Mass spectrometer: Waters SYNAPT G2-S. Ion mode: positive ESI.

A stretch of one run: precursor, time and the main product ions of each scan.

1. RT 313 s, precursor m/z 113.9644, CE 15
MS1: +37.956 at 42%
   Ion m/z     I(rel)
  111.0587        100

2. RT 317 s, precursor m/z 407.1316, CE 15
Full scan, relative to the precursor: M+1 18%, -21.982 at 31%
   Ion m/z     I(rel)
  110.9758         20
  176.0282         17
  213.0907         53
  233.1118         73
  233.1163        100
  241.1715         19
  293.1313         18
  341.2377         18
  390.1987         15
  397.6560         29

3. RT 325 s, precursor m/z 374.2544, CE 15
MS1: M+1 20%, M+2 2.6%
   Ion m/z     I(rel)
  132.0357         76
  175.1472         56
  178.9652         62
  181.0795         56
  204.9257         96
  215.9191         69
  285.1470         82
  287.7788        100
  295.1210         65
  328.1593         80

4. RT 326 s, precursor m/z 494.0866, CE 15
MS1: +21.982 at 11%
   Ion m/z     I(rel)
  140.0684         32
  228.9973         20
  298.9810         28
  319.0695         22
  321.1062        100
  321.1158         90
  322.1110         17
  322.1173         38
  434.0955         21
  476.2284         19

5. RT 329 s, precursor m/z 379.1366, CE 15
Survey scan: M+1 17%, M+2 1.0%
   Ion m/z     I(rel)
  110.0727         37
  132.9061        100
  183.9995         42
  205.0160         40
  228.0792         59
  249.9587         50
  257.8832         47
  260.0245         51
  272.9576         59
  297.0076         37

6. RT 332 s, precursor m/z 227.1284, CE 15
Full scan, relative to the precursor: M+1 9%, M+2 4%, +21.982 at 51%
   Ion m/z     I(rel)
  108.0437         72
  132.9060        100
  140.0571         61
  148.1166         72
  148.9206         59
  149.9057         96
  183.9358         70
  187.0445         94
  190.0159         61
  192.8706         65

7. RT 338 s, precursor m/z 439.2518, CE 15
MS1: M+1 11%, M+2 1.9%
   Ion m/z     I(rel)
  110.0728         75
  114.0678        100
  147.9987         86
  176.1060         72
  195.0157        100
  211.0475         75
  247.9652         75
  261.1309         56
  263.1621         59
  349.2548         76

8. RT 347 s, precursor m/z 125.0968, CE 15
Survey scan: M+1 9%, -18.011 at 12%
   Ion m/z     I(rel)
  102.0463        100

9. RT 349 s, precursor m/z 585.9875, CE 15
   Ion m/z     I(rel)
  165.0151         94
  170.9925         69
  181.0800         63
  227.1494        100
  303.1649         91
  308.1011         69
  325.7296         98
  408.2115         94
  414.0191         65
  580.5688         70

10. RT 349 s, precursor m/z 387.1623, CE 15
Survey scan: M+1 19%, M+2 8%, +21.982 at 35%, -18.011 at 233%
   Ion m/z     I(rel)
  120.0438         59
  124.0095         59
  147.9000         95
  149.0605         78
  185.0900         59
  187.0896         60
  187.1472         60
  213.1354        100
  242.8418         90
  286.7897         81

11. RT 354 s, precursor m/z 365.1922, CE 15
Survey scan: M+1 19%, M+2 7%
   Ion m/z     I(rel)
  143.0865         89
  156.0920         70
  163.0372         66
  185.1357        100
  191.0113         78
  254.1567         85
  275.1232         67
  324.9818         73
  358.2268         67
  365.1938         92

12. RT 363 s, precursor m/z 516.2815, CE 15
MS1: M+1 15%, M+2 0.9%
   Ion m/z     I(rel)
  133.0886         57
  186.9763         49
  223.0995         47
  229.0604         57
  234.1165         49
  249.0694         54
  317.0386         48
  343.1833         69
  400.1329         50
  516.2782        100
